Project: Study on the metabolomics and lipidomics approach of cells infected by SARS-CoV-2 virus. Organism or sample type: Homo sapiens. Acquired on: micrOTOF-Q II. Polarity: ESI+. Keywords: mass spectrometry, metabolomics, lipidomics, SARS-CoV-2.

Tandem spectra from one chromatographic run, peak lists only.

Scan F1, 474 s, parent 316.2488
below 5%: [85.0232, 93.0509, 95.0867, 97.0438, 117.0774, 118.0603, 120.0936, 135.0910, 144.0954, 155.0729, 210.7530, 245.1690, 257.1652, 258.1794, 269.1243, 283.0945, 287.1453, 299.0652, 314.1024, 314.2336]
above 30% of base peak: [316.2461]

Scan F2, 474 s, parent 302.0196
below 5%: [69.0370]
5-30%: [125.0060, 198.0688, 242.0965, 256.1246, 260.9785, 267.1114, 269.1292, 271.1046, 272.1358, 273.1846, 281.2144, 283.1037, 299.1962, 300.2042]
above 30% of base peak: [284.1110, 285.1221, 286.1208]

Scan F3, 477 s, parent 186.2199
5-30%: [94.0339, 117.9767, 130.0644, 131.1520]
above 30% of base peak: [130.1559]

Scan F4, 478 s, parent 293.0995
below 5%: [272.1707]
5-30%: [92.0500, 101.1363, 115.9529, 125.9546, 135.9619, 232.9743, 263.0366, 277.2220, 277.3235, 291.0610]
above 30% of base peak: [102.0516, 114.0557, 132.0599, 160.0533]

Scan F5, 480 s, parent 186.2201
5-30%: [50.9792, 100.1179, 128.1235, 131.1528, 154.9005, 178.9380]
above 30% of base peak: [130.1569]

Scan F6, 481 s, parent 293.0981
below 5%: [104.0797]
5-30%: [97.9987, 114.0525, 116.9551, 118.9068, 121.0288, 133.1074, 133.9679, 282.1988, 291.0394]
above 30% of base peak: [132.0625, 160.0588]

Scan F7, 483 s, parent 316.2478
below 5%: [84.9949, 97.0672, 103.0366, 119.0816, 146.0676, 156.0272, 233.1458, 255.7596, 256.0985, 256.1834, 257.0783, 257.1688, 259.0403, 259.1921, 270.1224, 273.1086, 281.1784, 284.1149, 294.2182, 298.1472, 299.2841, 300.0748, 313.7815, 314.1476, 314.2213, 314.3819, 314.7066]
above 30% of base peak: [316.2467]

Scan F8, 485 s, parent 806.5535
5-30%: [102.0451, 110.0722, 126.0520, 257.0185, 300.1627, 301.1379, 302.0190, 306.1283, 326.1639, 336.1336, 347.0392, 431.2461, 457.1878, 471.3154, 476.3912, 512.3354, 516.2566, 585.2514, 611.0052, 625.0092, 640.3448, 642.3268, 650.4857, 708.1486, 725.1053]
above 30% of base peak: [124.9953, 293.0869, 806.5532]

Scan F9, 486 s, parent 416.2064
below 5%: [343.3662, 351.3085, 356.2918, 380.2701]
5-30%: [93.0652, 100.9940, 104.0377, 105.0650, 107.0839, 134.0864, 147.0587, 263.2516, 278.1320, 279.1341, 295.1620, 323.1725, 340.2879, 341.1625, 357.2017, 372.1842, 379.2510, 381.3025, 397.2150, 397.4160, 399.1694, 401.1939]
above 30% of base peak: [103.0337, 353.1755]

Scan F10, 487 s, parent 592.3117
5-30%: [134.0982, 236.1249, 277.0348, 280.1299, 308.0866, 328.8883, 330.1397, 331.0302, 345.1567, 363.2998, 368.2128, 369.2589, 389.9683, 421.1804, 433.8946, 487.9714, 490.0777, 507.9820, 555.2738, 561.1699]
above 30% of base peak: [103.0394, 133.0809, 279.1550, 295.1838, 309.1464, 323.1805, 383.1873, 575.2836]

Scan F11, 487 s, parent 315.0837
5-30%: [136.9886, 257.0486, 257.8748, 313.3801]
above 30% of base peak: [126.0174, 156.0869, 263.1119, 266.1210, 269.0651, 280.2628, 281.2317, 291.0104, 295.1121, 297.1923]

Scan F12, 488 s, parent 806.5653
5-30%: [110.0775, 112.0924, 124.9990, 262.9246, 274.0984, 289.9333, 301.0595, 323.2505, 349.1178, 396.0291, 400.3270, 401.2424, 411.1500, 418.9272, 454.2020, 462.1885, 473.9438, 534.1812, 599.1672, 631.9225, 655.2342, 656.9873]
above 30% of base peak: [130.0578, 326.1581, 346.0023, 423.4761, 676.0423, 806.5712]

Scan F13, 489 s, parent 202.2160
below 5%: [146.8167]
5-30%: [104.9385, 111.1140, 132.9544, 141.0522, 142.9089]
above 30% of base peak: [100.1037, 142.1628]

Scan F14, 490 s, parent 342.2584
5-30%: [101.1118, 112.0940, 126.0231, 148.9733, 257.0353, 261.0276, 284.3123, 300.1104, 305.2213, 327.1685, 334.7381]
above 30% of base peak: [96.0883, 123.0184, 124.9899, 127.0480, 144.1010, 283.1874, 284.1832, 285.0381, 288.3100, 297.0643, 300.0204, 302.0162, 309.0613, 325.2504, 339.9644, 340.1114, 340.2532]

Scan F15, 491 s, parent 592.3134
5-30%: [98.9667, 104.0506, 104.1035, 110.0806, 294.1045, 308.9682, 321.9252, 324.1694, 329.1693, 337.2583, 365.2075, 367.1849, 402.9723, 414.1874, 417.0462, 453.0354, 460.0282, 490.5377, 490.9198, 491.9026, 496.9765, 553.2563, 577.1130]
above 30% of base peak: [103.0368, 323.1844, 529.2812, 575.2781, 592.3188]

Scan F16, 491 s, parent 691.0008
5-30%: [110.0635, 124.0767, 201.0437, 272.1310, 302.0171, 318.0489, 349.1107, 399.3209, 435.2203, 454.1517, 479.7733, 482.2849, 489.9324, 500.2787, 559.3341, 577.0316, 578.4531, 603.0425, 604.0363, 616.2630, 617.2798, 647.0269, 650.9891, 689.3698, 691.0042]
above 30% of base peak: [324.0107, 346.0044, 347.0079]

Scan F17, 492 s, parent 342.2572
5-30%: [92.0500, 95.0446, 98.9772, 105.0261, 108.0792, 110.9902, 112.0999, 115.0292, 123.0216, 256.0070, 260.1333, 264.2787, 265.2778, 274.0288, 278.1591, 283.0181, 284.2161, 285.1821, 289.2336, 297.0526, 300.0092, 313.1057, 326.2260, 327.2171, 328.8044, 340.2585]
above 30% of base peak: [283.1872, 325.2483]

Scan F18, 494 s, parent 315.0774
5-30%: [300.2208]
above 30% of base peak: [98.9681, 105.0236, 148.0557, 223.2440, 255.0706, 257.1712, 269.1190, 281.0817, 284.0990, 296.2771, 299.1927]

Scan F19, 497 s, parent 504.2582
5-30%: [111.0194, 121.0803, 279.1339, 279.2386, 287.9426, 289.1621, 291.2116, 295.1765, 297.1643, 315.7592, 323.1905, 354.9474, 361.2557, 362.2775, 367.1710, 385.2107, 398.1304, 400.2611, 411.2117, 414.9350, 429.2221, 431.9886, 441.2411, 459.2593, 487.2050, 502.1581]
above 30% of base peak: [103.0364, 504.2582]

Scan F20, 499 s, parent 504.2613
5-30%: [95.0867, 102.0307, 105.0642, 107.0811, 118.0562, 131.0627, 265.0369, 283.1622, 295.1829, 296.1696, 300.0013, 326.0797, 328.0705, 329.2312, 335.1609, 346.0010, 355.2178, 360.9405, 361.2741, 362.2740, 365.2633, 383.2290, 461.8380, 470.2604, 487.2419, 488.2354]
above 30% of base peak: [103.0349, 441.2350]

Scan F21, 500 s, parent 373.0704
below 5%: [62.9910, 89.0536, 104.0415, 113.0014, 126.1221, 147.0684, 235.1573, 255.1217, 256.0329, 259.0585, 261.1003, 273.9848, 286.0355, 295.0382, 296.0627, 299.0605, 312.0837, 323.0186, 338.0280, 355.1752, 364.2403, 371.0837]
5-30%: [103.0340, 123.0247, 279.1387, 297.0570, 309.1552]
above 30% of base peak: [373.0717]

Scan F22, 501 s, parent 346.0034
5-30%: [95.0512, 98.0902, 109.0728, 110.0931, 111.0882, 116.9441, 133.9869, 136.9761, 149.9627, 150.0788, 151.9961, 156.1800, 157.0060, 158.0057, 258.0277, 259.0221, 269.2860, 284.0025, 285.6992, 299.0268, 303.0376, 326.2440, 327.2642, 344.2766, 346.0076]
above 30% of base peak: [97.0681, 112.0962, 302.0181]

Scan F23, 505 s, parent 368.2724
below 5%: [49.0065, 84.9895, 85.0431, 95.8792, 97.0918, 103.0155, 114.1037, 129.0728, 251.1437, 271.0801, 283.0025, 284.0934, 303.2401, 309.1804, 311.0643, 313.7596, 322.0026, 324.1225, 324.9842, 341.3722, 342.0000]
5-30%: [251.9819, 262.0871, 264.9955, 295.0371, 324.0042, 356.0656]
above 30% of base peak: [368.2769]

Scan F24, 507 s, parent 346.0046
below 5%: [95.0582, 97.9687, 98.0672, 98.9758, 109.0715, 109.9618, 113.0988, 156.0928, 186.0457, 272.1362, 301.0076, 303.0075, 327.2606]
5-30%: [97.0687, 99.0849, 111.0905, 116.9407, 121.0948, 136.0702, 258.0309, 285.2052, 286.2120, 295.2007, 326.2645, 346.0038]
above 30% of base peak: [112.1007, 302.0215, 344.2761]

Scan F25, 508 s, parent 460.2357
below 5%: [104.0359, 105.0760, 107.0827, 117.0818, 131.0675, 133.0871, 175.0828, 283.2629, 302.0257, 321.9748, 339.1970, 342.2041, 346.0060, 353.2637, 381.2631, 382.2703, 397.2012, 437.6598, 443.2100, 444.2002]
5-30%: [103.0351, 315.2526]
above 30% of base peak: [458.3452]

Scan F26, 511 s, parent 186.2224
5-30%: [123.1340, 128.1426, 129.1671, 131.1524, 146.1113]
above 30% of base peak: [130.1562]

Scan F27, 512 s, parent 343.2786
5-30%: [99.0872, 110.0561, 113.1004, 116.9814, 125.9816, 286.2155, 289.0425, 301.0250, 307.2462, 309.0635, 316.2490, 317.0849]
above 30% of base peak: [97.0696, 98.9866, 99.9811, 109.0363, 109.1375, 112.0930, 186.0517, 257.1882, 258.0252, 265.2785, 283.1851, 284.1985, 285.2072, 302.0391, 325.2470, 326.2593]

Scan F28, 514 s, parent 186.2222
5-30%: [106.9191, 128.0902, 131.0256, 131.1522, 142.1755, 186.2195]
above 30% of base peak: [130.1549]

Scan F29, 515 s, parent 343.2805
5-30%: [99.0866, 100.9065, 102.0150, 102.9861, 109.0154, 111.0846, 123.1225, 124.9934, 132.9653, 134.0527, 249.0926, 267.1057, 271.0585, 285.2032, 294.2073, 299.0699, 308.2272, 325.2650, 327.1436, 338.9235, 341.2900]
above 30% of base peak: [97.0720, 112.1127, 264.2739, 283.1803, 300.0590, 302.0169, 326.2673]

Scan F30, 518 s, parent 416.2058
5-30%: [137.0791, 144.9437, 267.1485, 272.0185, 277.1488, 285.1451, 311.0702, 317.2412, 334.0241, 339.0298, 339.2870, 354.1564, 362.2287, 363.2359, 365.2455, 370.0536, 371.2703, 380.3508, 383.0333, 394.1226, 399.3161, 414.1652]
above 30% of base peak: [103.0341, 105.0415, 131.0623, 279.1420, 353.1740, 414.3150]

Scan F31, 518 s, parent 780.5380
5-30%: [109.1011, 110.0620, 113.0668, 184.1133, 262.0391, 315.0725, 319.1448, 330.2567, 341.2393, 346.0091, 381.2441, 385.9730, 447.1538, 458.1186, 472.4108, 501.2863, 507.0108, 510.3129, 540.2510, 630.7994, 639.4924, 651.1003, 686.5563, 691.0666, 725.5656, 755.3074]
above 30% of base peak: [124.9954, 780.5446]

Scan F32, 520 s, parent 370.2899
below 5%: [85.0292, 91.0444, 93.0697, 95.0834, 98.0889, 109.0610, 122.0887, 275.2252, 277.1378, 279.1256, 281.0166, 281.9810, 293.0113, 297.1876, 309.2662, 310.2013, 312.2199, 313.2216, 317.1831, 324.9918, 335.2371, 355.1664]
5-30%: [103.0372, 309.1466, 311.2197, 323.9967, 368.2784]
above 30% of base peak: [370.2942]

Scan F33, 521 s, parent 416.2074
5-30%: [95.0685, 104.0462, 107.0851, 111.0716, 117.0885, 119.0883, 140.9887, 203.0543, 277.1207, 292.0670, 295.2036, 298.1534, 303.1508, 313.1938, 317.2502, 331.0292, 340.2681, 351.0061, 353.1984, 354.1750, 356.0089, 357.3353, 363.3137, 372.7540, 373.2417]
above 30% of base peak: [103.0351, 399.1918, 414.3233]

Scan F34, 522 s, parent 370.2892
below 5%: [76.9138, 91.0552, 97.0570, 121.1089, 133.0827, 221.2679, 257.0388, 264.2511, 264.9897, 277.1007, 280.0010, 294.0856, 309.1483, 314.2338, 314.9656, 318.1683, 323.9916, 325.0000, 328.8195, 337.1887, 355.1466, 356.0710, 368.2813]
5-30%: [103.0377, 279.1396, 311.2216, 312.2251]
above 30% of base peak: [370.2934]

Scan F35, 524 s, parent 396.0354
below 5%: [315.0613, 342.3610]
5-30%: [103.0338, 107.0852, 119.0721, 144.9808, 279.8784, 282.1771, 320.1021, 337.0611, 343.2259, 344.0140, 346.0151, 361.1536, 379.1266, 383.9063, 386.3887, 392.8924, 394.1128]
above 30% of base peak: [302.0241, 377.2956, 379.3141, 380.3099, 394.2905]

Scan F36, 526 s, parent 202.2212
below 5%: [142.0717]
5-30%: [101.0619, 114.9423, 143.1422, 146.1588]
above 30% of base peak: [100.1081, 142.1595]

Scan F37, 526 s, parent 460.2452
5-30%: [99.0412, 100.1091, 107.0923, 111.0067, 112.1194, 113.0495, 135.0826, 251.1295, 258.0299, 279.1426, 280.0145, 281.1314, 295.1906, 301.1028, 302.0154, 323.1741, 336.8686, 339.2081, 340.2451, 341.1504, 341.3246, 345.9859, 416.2135, 458.3222]
above 30% of base peak: [103.0353, 119.0818, 397.1903, 415.2091]

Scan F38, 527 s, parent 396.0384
below 5%: [382.8921]
5-30%: [105.0668, 107.0873, 220.7437, 262.1358, 276.1988, 301.0364, 301.1572, 302.0904, 316.2807, 321.1830, 331.2905, 346.0146, 356.0287, 357.9576, 362.2804, 376.2704, 378.3636, 379.4386, 394.1072]
above 30% of base peak: [319.3006, 379.2978, 394.2799]

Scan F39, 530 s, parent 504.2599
5-30%: [97.0190, 99.0427, 105.0440, 116.9399, 133.0816, 264.2571, 279.1446, 300.0230, 302.0132, 307.2943, 308.1777, 315.1748, 330.3048, 346.1163, 360.2511, 361.0732, 365.2584, 380.7173, 396.2927, 435.2471, 475.1536, 487.2232, 488.2492, 502.1009, 502.3026]
above 30% of base peak: [103.0369, 361.2715, 362.2870]

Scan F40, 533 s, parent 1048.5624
below 5%: [95.0780, 353.0127, 391.2302, 409.9762, 454.2834, 492.2986, 498.4543, 626.4988, 685.5519, 686.5560, 835.9952]
5-30%: [184.0751, 315.0851, 520.5305, 529.2457, 530.0714, 531.0629, 542.4709, 666.4928, 704.5690, 725.5520, 726.5439, 1031.5646, 1032.5706]
above 30% of base peak: [529.0787, 703.5716, 1030.5535, 1048.5752]

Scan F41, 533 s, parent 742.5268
below 5%: [95.0951, 98.9752, 112.0996, 121.0902, 166.0284, 314.9914, 344.2763, 346.0210, 370.9941, 453.3813, 480.3055, 518.0444, 542.0264, 595.4639, 599.7088, 645.1129, 683.4839, 713.0207, 727.3317]
5-30%: [599.4985, 600.5159, 601.7369, 602.5175, 603.5244, 682.4406, 740.4909, 742.5278]
above 30% of base peak: [601.5146]

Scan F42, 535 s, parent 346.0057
below 5%: [127.9835, 131.9868, 151.1563, 199.0182, 265.2794, 316.2053, 326.3778, 344.0895]
5-30%: [95.0591, 97.0711, 98.0787, 99.0842, 101.9576, 111.0937, 113.1110, 113.9598, 114.9676, 115.9713, 132.9427, 174.0084, 258.0472, 259.0363, 282.1396, 285.2297, 303.0270, 326.2956]
above 30% of base peak: [112.0961, 302.0151]

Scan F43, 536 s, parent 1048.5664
below 5%: [184.0827, 264.0310, 264.2636, 302.0228, 390.2527, 469.3278, 520.5168, 602.9924, 666.4738, 668.3349, 686.5907, 692.0876, 993.9511, 1030.9373]
5-30%: [527.0844, 530.0621, 531.0737, 667.4604, 685.5864, 687.5769, 703.5618, 704.5718, 705.5872, 725.5468, 1032.5743]
above 30% of base peak: [529.0779, 1030.5665, 1031.5569]

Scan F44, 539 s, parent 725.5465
below 5%: [93.0715, 103.0355, 111.0959, 287.9111, 306.3273, 313.2640, 323.9182, 406.7343, 443.9818, 520.4703, 543.4896, 557.0294, 561.0255, 644.9900, 656.4689, 689.0490, 691.9734, 709.4422]
5-30%: [361.2715, 364.2592, 542.4885, 583.4940, 647.0239, 666.4922, 667.4860, 668.4657, 691.0138]
above 30% of base peak: [725.5519]

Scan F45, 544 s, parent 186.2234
5-30%: [114.0444, 128.1404, 130.9867, 131.1551]
above 30% of base peak: [130.1554, 186.2224]

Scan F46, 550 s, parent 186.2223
5-30%: [109.1011, 131.1639, 153.0531]
above 30% of base peak: [128.1496, 130.1541]

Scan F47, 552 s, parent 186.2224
below 5%: [110.9899, 132.8759]
5-30%: [128.1450, 129.1474, 131.1576, 134.9960]
above 30% of base peak: [130.1561]

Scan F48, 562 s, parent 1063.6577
below 5%: [124.9985, 184.0703, 228.1406, 484.2607, 503.3313, 522.3544, 543.3027, 543.5500, 546.3466, 666.4769, 703.5644, 704.5671, 1061.6473]
5-30%: [105.1142, 483.2455, 502.3288, 521.3332, 526.3245, 527.3353, 542.3142, 545.3337]
above 30% of base peak: [104.1030, 520.3379, 544.3337, 1063.6611]

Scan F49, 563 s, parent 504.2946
below 5%: [91.0465, 115.0417, 122.0508, 147.0572, 271.2474, 289.2578, 293.2363, 297.1510, 330.2823, 339.9739, 345.2501, 365.2827, 383.2213, 406.3333, 413.2276, 459.2555]
5-30%: [95.0800, 105.0765, 332.2968, 361.2650, 364.2907, 441.2296, 443.2485, 486.2896, 487.2446, 504.3008]
above 30% of base peak: [103.0348, 363.2862]

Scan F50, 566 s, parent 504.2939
below 5%: [96.0837, 104.1083, 108.0811, 119.0873, 124.0173, 254.0813, 264.2499, 279.1494, 362.2766, 367.2017, 384.2133, 443.2403]
5-30%: [98.9767, 103.0374, 105.0641, 289.2475, 330.2711, 332.3091, 345.2796, 361.2651, 365.2551, 441.2256, 459.2448, 484.2952, 487.2381, 504.2937]
above 30% of base peak: [363.2852, 364.2931]

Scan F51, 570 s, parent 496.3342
below 5%: [95.0779, 143.0122, 414.9486, 479.3217, 479.4953]
5-30%: [86.0881, 98.9799, 104.1043, 184.0734, 313.2672, 478.3325, 494.3296]
above 30% of base peak: [124.9973, 496.3367]
